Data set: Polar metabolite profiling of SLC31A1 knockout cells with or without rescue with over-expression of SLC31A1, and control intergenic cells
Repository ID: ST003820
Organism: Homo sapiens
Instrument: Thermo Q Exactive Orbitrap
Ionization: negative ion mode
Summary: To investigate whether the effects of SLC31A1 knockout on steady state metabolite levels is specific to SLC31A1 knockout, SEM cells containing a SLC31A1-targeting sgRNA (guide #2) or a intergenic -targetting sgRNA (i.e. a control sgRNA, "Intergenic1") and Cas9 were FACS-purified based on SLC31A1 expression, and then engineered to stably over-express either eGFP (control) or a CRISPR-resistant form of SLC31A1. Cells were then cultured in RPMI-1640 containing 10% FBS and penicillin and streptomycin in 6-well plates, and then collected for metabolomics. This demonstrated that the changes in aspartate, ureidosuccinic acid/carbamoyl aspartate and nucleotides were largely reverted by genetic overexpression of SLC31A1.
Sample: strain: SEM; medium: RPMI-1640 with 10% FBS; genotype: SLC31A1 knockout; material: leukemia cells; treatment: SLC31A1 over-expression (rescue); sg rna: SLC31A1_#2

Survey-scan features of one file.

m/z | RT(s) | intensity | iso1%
361.007 | 525 | 1.4e6 | 21
132.887 | 525 | 1.0e6 | -
199.954 | 525 | 1.0e6 | -
183.013 | 525 | 8.2e5 | -
134.889 | 525 | 8.1e5 | -
196.029 | 525 | 8.0e5 | -
348.877 | 525 | 7.7e5 | -
351.877 | 525 | 5.3e5 | -
251.945 | 525 | 5.2e5 | -
178.036 | 525 | 4.7e5 | -
160.062 | 525 | 4.6e5 | -
337.899 | 525 | 4.1e5 | -
287.935 | 525 | 3.9e5 | -
360.012 | 525 | 3.8e5 | -
396.865 | 525 | 3.6e5 | -
335.902 | 525 | 3.5e5 | -
380.906 | 525 | 3.4e5 | -
244.046 | 525 | 3.2e5 | -
428.965 | 525 | 3.2e5 | -
284.960 | 525 | 3.2e5 | -
319.007 | 526 | 3.5e6 | 16
318.011 | 526 | 8.2e5 | -
353.876 | 526 | 3.2e5 | -
312.909 | 527 | 3.4e6 | 28
252.942 | 527 | 2.6e6 | -
268.902 | 527 | 1.6e6 | -
234.931 | 527 | 1.5e6 | -
204.051 | 527 | 1.4e6 | -
354.877 | 527 | 1.2e6 | -
206.067 | 527 | 1.1e6 | -
310.902 | 527 | 1.1e6 | 29
311.912 | 527 | 9.9e5 | -
134.046 | 527 | 9.6e5 | -
233.924 | 527 | 9.3e5 | -
304.068 | 527 | 8.0e5 | -
352.876 | 527 | 7.0e5 | -
118.015 | 527 | 7.0e5 | -
246.057 | 527 | 6.9e5 | -
99.020 | 527 | 6.4e5 | -
173.057 | 527 | 5.7e5 | -
236.928 | 527 | 5.6e5 | -
257.925 | 527 | 5.3e5 | -
370.869 | 527 | 5.3e5 | -
250.007 | 527 | 5.2e5 | -
310.971 | 527 | 5.2e5 | -
108.902 | 527 | 5.2e5 | -
371.975 | 527 | 5.2e5 | -
292.891 | 527 | 5.0e5 | -
286.003 | 527 | 4.9e5 | -
290.906 | 527 | 4.3e5 | -
216.993 | 527 | 4.2e5 | -
373.015 | 527 | 4.2e5 | -
83.014 | 527 | 4.1e5 | -
269.901 | 527 | 4.0e5 | -
261.073 | 527 | 3.9e5 | -
275.054 | 527 | 3.9e5 | -
254.939 | 528 | 1.0e6 | -
390.049 | 528 | 7.3e5 | -
234.922 | 528 | 6.6e5 | -
346.879 | 528 | 5.7e5 | -
172.958 | 528 | 3.0e6 | -
209.934 | 528 | 2.5e6 | -
251.004 | 528 | 2.1e6 | -
287.912 | 528 | 1.6e6 | -
372.971 | 528 | 1.5e6 | 27
166.835 | 528 | 1.5e6 | -
364.890 | 528 | 1.3e6 | 27
211.931 | 528 | 1.2e6 | -
96.922 | 528 | 9.8e5 | -
146.046 | 528 | 9.2e5 | -
168.832 | 528 | 7.4e5 | -
289.909 | 528 | 6.3e5 | -
72.943 | 528 | 6.2e5 | -
230.980 | 528 | 6.2e5 | -
250.057 | 528 | 6.1e5 | -
270.899 | 528 | 6.0e5 | -
339.001 | 528 | 5.5e5 | -
259.921 | 528 | 5.0e5 | -
159.030 | 528 | 4.7e5 | -
341.965 | 528 | 3.9e5 | -
450.949 | 528 | 3.6e5 | -
233.935 | 528 | 3.5e5 | -
390.037 | 529 | 6.4e5 | -
350.875 | 529 | 5.4e5 | -
294.179 | 529 | 5.0e5 | -
132.868 | 530 | 3.3e6 | -
391.033 | 530 | 3.1e6 | 14
147.030 | 530 | 2.6e6 | -
143.010 | 530 | 2.3e6 | -
294.994 | 530 | 2.1e6 | -
220.046 | 530 | 1.9e6 | -
155.866 | 530 | 1.7e6 | -
162.041 | 530 | 1.3e6 | -
130.062 | 530 | 1.2e6 | -
390.983 | 530 | 1.2e6 | -
111.009 | 530 | 1.1e6 | -
321.004 | 530 | 1.1e6 | -
136.863 | 530 | 9.4e5 | -
74.025 | 530 | 9.2e5 | -
236.078 | 530 | 8.5e5 | -
162.070 | 530 | 8.1e5 | -
180.860 | 530 | 6.8e5 | -
245.971 | 530 | 6.7e5 | -
174.041 | 530 | 6.6e5 | -
168.836 | 530 | 6.4e5 | -
198.018 | 530 | 6.3e5 | -
212.929 | 530 | 5.8e5 | -
329.029 | 530 | 5.5e5 | -
176.056 | 530 | 5.4e5 | -
103.999 | 530 | 5.2e5 | -
275.093 | 530 | 5.1e5 | -
170.046 | 530 | 4.9e5 | -
232.993 | 530 | 4.0e5 | -
264.073 | 530 | 4.0e5 | -
290.052 | 530 | 3.9e5 | -
409.987 | 530 | 3.8e5 | -
158.046 | 530 | 3.8e5 | -
367.105 | 530 | 3.7e5 | -
407.990 | 530 | 3.6e5 | -
244.988 | 530 | 3.4e5 | -
311.018 | 530 | 3.2e5 | -
260.058 | 530 | 3.2e5 | -
228.052 | 530 | 3.1e5 | -
379.069 | 531 | 3.8e6 | -
439.149 | 531 | 2.0e6 | 16
234.062 | 531 | 1.9e6 | -
360.971 | 531 | 1.2e6 | -
383.048 | 531 | 8.3e5 | -
412.073 | 531 | 4.7e5 | -
293.997 | 531 | 4.4e5 | -
317.068 | 531 | 3.8e5 | -
254.078 | 531 | 3.8e5 | -
293.176 | 531 | 2.8e6 | -
166.028 | 531 | 2.4e6 | -
173.009 | 531 | 1.7e6 | -
237.062 | 531 | 1.6e6 | -
346.992 | 531 | 1.6e6 | -
318.064 | 531 | 1.6e6 | 30
342.961 | 531 | 1.4e6 | -
263.041 | 531 | 1.3e6 | -
201.017 | 531 | 1.3e6 | -
262.074 | 531 | 1.1e6 | -
223.046 | 531 | 1.1e6 | -
183.007 | 531 | 1.1e6 | -
237.125 | 531 | 1.1e6 | -
170.833 | 531 | 1.0e6 | -
127.004 | 531 | 9.9e5 | -
214.997 | 531 | 9.4e5 | -
290.069 | 531 | 9.0e5 | 28
157.014 | 531 | 8.3e5 | -
329.153 | 531 | 7.8e5 | -
246.062 | 531 | 7.6e5 | -
306.064 | 531 | 7.6e5 | -
313.062 | 531 | 6.8e5 | -
350.031 | 531 | 6.6e5 | -
359.975 | 531 | 6.6e5 | -
288.054 | 531 | 6.6e5 | -
116.035 | 531 | 6.4e5 | -
142.015 | 531 | 6.3e5 | -
263.022 | 531 | 6.3e5 | -
245.030 | 531 | 6.3e5 | -
184.025 | 531 | 6.3e5 | -
141.019 | 531 | 5.9e5 | -
279.072 | 531 | 5.8e5 | -
422.004 | 531 | 5.6e5 | -
549.176 | 531 | 5.6e5 | -
138.986 | 531 | 5.4e5 | -
316.014 | 531 | 5.3e5 | -
275.041 | 531 | 5.2e5 | -
100.926 | 531 | 5.0e5 | -
289.038 | 531 | 4.6e5 | -
365.009 | 531 | 4.5e5 | -
247.046 | 531 | 4.2e5 | -
283.023 | 531 | 4.2e5 | -
236.106 | 531 | 4.0e5 | -
290.021 | 531 | 3.9e5 | -
151.994 | 531 | 3.8e5 | -
324.866 | 531 | 3.5e5 | -
154.997 | 531 | 3.5e5 | -
609.132 | 531 | 3.4e5 | -
433.104 | 531 | 3.3e5 | -
264.983 | 533 | 3.1e6 | -
263.987 | 533 | 8.3e5 | -
220.993 | 533 | 6.1e5 | -
378.049 | 533 | 3.5e5 | -
88.012 | 533 | 3.7e6 | -
333.028 | 533 | 3.5e6 | 10
361.022 | 533 | 3.2e6 | 15
305.033 | 533 | 3.0e6 | 12
218.067 | 533 | 2.7e6 | -
292.084 | 533 | 2.0e6 | 17
268.018 | 533 | 1.9e6 | -
291.969 | 533 | 1.9e6 | -
349.059 | 533 | 1.6e6 | -
160.842 | 533 | 1.5e6 | -
291.017 | 533 | 1.4e6 | -
282.994 | 533 | 1.3e6 | -
332.031 | 533 | 1.3e6 | -
321.028 | 533 | 1.3e6 | -
134.889 | 533 | 1.3e6 | -
303.017 | 533 | 1.2e6 | -
378.073 | 533 | 9.8e5 | -
142.999 | 533 | 9.8e5 | -
130.999 | 533 | 8.2e5 | -
291.089 | 533 | 8.1e5 | -
172.025 | 533 | 6.9e5 | -
360.026 | 533 | 6.8e5 | -
305.052 | 533 | 6.6e5 | -
291.036 | 533 | 6.5e5 | -
299.025 | 533 | 6.3e5 | -
127.999 | 533 | 6.3e5 | -
235.027 | 533 | 6.3e5 | -
223.078 | 533 | 6.1e5 | -
169.026 | 533 | 5.4e5 | -
380.073 | 533 | 5.3e5 | -
244.046 | 533 | 5.3e5 | -
322.864 | 533 | 5.1e5 | -
275.022 | 533 | 4.5e5 | -
413.078 | 533 | 4.5e5 | -
274.057 | 533 | 4.3e5 | -
373.082 | 533 | 3.9e5 | -
350.054 | 533 | 3.7e5 | -
523.100 | 533 | 3.5e5 | -
261.043 | 533 | 3.5e5 | -
281.151 | 533 | 3.4e5 | -
348.062 | 533 | 3.2e5 | -
304.049 | 533 | 3.1e5 | -
367.033 | 534 | 3.6e6 | 14
323.043 | 534 | 2.3e6 | 8
367.069 | 534 | 2.2e6 | -
378.037 | 534 | 1.4e6 | -
331.012 | 534 | 1.3e6 | -
350.042 | 534 | 1.2e6 | -
306.052 | 534 | 1.2e6 | -
279.017 | 534 | 1.0e6 | -
366.038 | 534 | 7.5e5 | -
293.966 | 534 | 6.9e5 | -
322.047 | 534 | 6.8e5 | -
286.050 | 534 | 5.9e5 | -
263.058 | 534 | 5.7e5 | -
431.088 | 534 | 4.9e5 | -
261.006 | 534 | 4.4e5 | -
278.057 | 534 | 4.0e5 | -
391.994 | 534 | 3.8e5 | -
336.063 | 535 | 3.9e6 | -
212.002 | 535 | 3.3e6 | -
308.067 | 535 | 2.9e6 | -
138.890 | 535 | 2.0e6 | -
264.041 | 535 | 1.5e6 | -
352.094 | 535 | 1.4e6 | -
395.063 | 535 | 1.3e6 | -
341.037 | 535 | 1.2e6 | -
138.015 | 535 | 1.2e6 | -
196.025 | 535 | 1.2e6 | -
291.053 | 535 | 1.2e6 | -
348.026 | 535 | 1.1e6 | -
295.885 | 535 | 9.9e5 | -
371.046 | 535 | 9.2e5 | -
366.073 | 535 | 8.1e5 | -
443.048 | 535 | 7.9e5 | -
325.059 | 535 | 7.3e5 | -
297.883 | 535 | 7.2e5 | -
359.048 | 535 | 6.9e5 | -
171.030 | 535 | 6.6e5 | -
323.026 | 535 | 6.2e5 | -
336.074 | 535 | 5.3e5 | -
136.886 | 535 | 5.2e5 | -
556.982 | 535 | 5.2e5 | -
405.096 | 535 | 4.9e5 | -
393.080 | 535 | 3.8e5 | -
352.069 | 535 | 3.5e5 | -
270.014 | 535 | 3.2e5 | -
324.062 | 535 | 3.1e5 | -
245.959 | 535 | 3.1e5 | -
391.089 | 535 | 3.1e5 | -
418.009 | 536 | 7.8e5 | -
383.064 | 536 | 1.2e6 | 25
84.009 | 536 | 9.7e5 | -
134.900 | 536 | 8.4e5 | -
295.073 | 536 | 6.3e5 | -
152.996 | 536 | 6.0e5 | -
100.004 | 536 | 5.6e5 | -
446.021 | 536 | 5.1e5 | -
224.996 | 536 | 4.6e5 | -
418.113 | 537 | 5.1e5 | -
382.068 | 537 | 3.5e5 | -
588.175 | 537 | 3.1e5 | -
197.808 | 538 | 3.0e6 | -
195.811 | 538 | 1.8e6 | -
199.805 | 538 | 1.7e6 | -
222.999 | 538 | 1.0e6 | -
369.013 | 538 | 9.3e5 | 28
345.068 | 538 | 5.4e5 | -
211.001 | 538 | 5.2e5 | -
349.039 | 538 | 4.2e5 | -
399.096 | 538 | 3.2e5 | -
254.970 | 538 | 3.1e5 | -
664.119 | 539 | 8.0e5 | 39
422.144 | 539 | 1.5e6 | 22
256.096 | 539 | 1.4e6 | -
331.088 | 539 | 1.1e6 | -
274.038 | 539 | 1.0e6 | -
197.022 | 539 | 9.4e5 | -
355.058 | 539 | 9.4e5 | 17
373.045 | 539 | 7.5e5 | -
327.057 | 539 | 7.2e5 | -
131.054 | 539 | 5.8e5 | -
318.096 | 540 | 3.5e6 | 12
519.103 | 540 | 3.7e5 | -
72.993 | 541 | 2.0e6 | -
184.955 | 541 | 1.6e6 | -
190.041 | 541 | 1.1e6 | -
353.071 | 541 | 1.0e6 | -
84.770 | 541 | 4.4e5 | -
148.994 | 541 | 4.3e5 | -
100.041 | 541 | 3.1e5 | -
339.108 | 541 | 3.1e5 | -
422.040 | 542 | 5.1e5 | -
264.966 | 543 | 1.9e6 | 11
187.022 | 543 | 1.4e6 | -
339.053 | 543 | 1.2e6 | -
92.048 | 543 | 1.1e6 | -
123.902 | 543 | 6.4e5 | -
168.984 | 543 | 3.5e5 | -
364.991 | 544 | 3.4e6 | 19
351.038 | 544 | 3.3e6 | 6
276.987 | 544 | 3.3e6 | -
229.986 | 544 | 3.1e6 | -
426.938 | 544 | 2.8e6 | 20
379.033 | 544 | 1.3e6 | -
416.947 | 544 | 1.3e6 | -
321.985 | 544 | 1.3e6 | -
530.868 | 544 | 1.1e6 | -
277.996 | 544 | 9.3e5 | -
98.743 | 544 | 9.1e5 | -
398.957 | 544 | 8.4e5 | -
333.028 | 544 | 8.3e5 | -
110.991 | 544 | 8.2e5 | -
363.038 | 544 | 8.0e5 | -
303.974 | 544 | 6.5e5 | -
568.999 | 544 | 4.3e5 | -
245.971 | 544 | 4.3e5 | -
442.052 | 544 | 4.2e5 | -
361.023 | 544 | 3.8e5 | -
651.965 | 544 | 3.8e5 | -
556.982 | 544 | 3.6e5 | -
111.009 | 544 | 3.1e5 | -
378.036 | 544 | 3.1e5 | -
625.950 | 545 | 2.2e6 | 36
261.981 | 545 | 4.1e5 | -
260.934 | 546 | 1.0e6 | -
409.979 | 546 | 4.0e5 | -
355.918 | 547 | 3.2e6 | 17
346.992 | 547 | 1.3e6 | 16
381.085 | 547 | 8.7e5 | -
377.054 | 547 | 8.3e5 | -
391.969 | 547 | 3.8e5 | -
198.934 | 547 | 3.4e6 | -
366.085 | 547 | 8.9e5 | -
279.017 | 547 | 7.0e5 | -
141.980 | 547 | 5.2e5 | -
405.948 | 547 | 3.9e5 | -
486.976 | 547 | 3.3e5 | -
197.977 | 547 | 3.2e5 | -
142.999 | 547 | 3.1e5 | -
625.950 | 548 | 3.0e6 | -
260.993 | 548 | 2.6e6 | -
276.987 | 548 | 1.6e6 | -
492.897 | 548 | 1.1e6 | -
416.947 | 548 | 9.3e5 | -
229.987 | 548 | 7.3e5 | -
398.956 | 548 | 5.0e5 | -
395.175 | 548 | 4.8e5 | -
426.955 | 548 | 4.7e5 | -
627.948 | 548 | 3.4e5 | -
76.970 | 549 | 2.7e6 | -
96.978 | 549 | 1.1e6 | -
243.932 | 549 | 4.2e5 | -
472.064 | 550 | 6.0e5 | 21
192.051 | 550 | 8.1e5 | -
309.916 | 550 | 6.2e5 | -
335.062 | 550 | 5.2e5 | -
113.025 | 550 | 4.7e5 | -
330.902 | 550 | 4.0e5 | -
235.046 | 552 | 6.4e5 | -
240.001 | 552 | 5.4e5 | -
445.068 | 552 | 3.1e5 | -
168.043 | 552 | 3.2e6 | -
278.982 | 552 | 1.3e6 | -
349.059 | 552 | 6.2e5 | -
264.983 | 552 | 6.2e5 | -
342.961 | 552 | 5.5e5 | -
171.030 | 552 | 5.0e5 | -
430.998 | 554 | 3.1e6 | 23
346.056 | 554 | 2.5e6 | 16
360.972 | 554 | 8.7e5 | -
350.987 | 554 | 7.1e5 | -
282.994 | 554 | 5.8e5 | -
421.006 | 554 | 5.3e5 | 28
263.041 | 554 | 5.0e5 | -
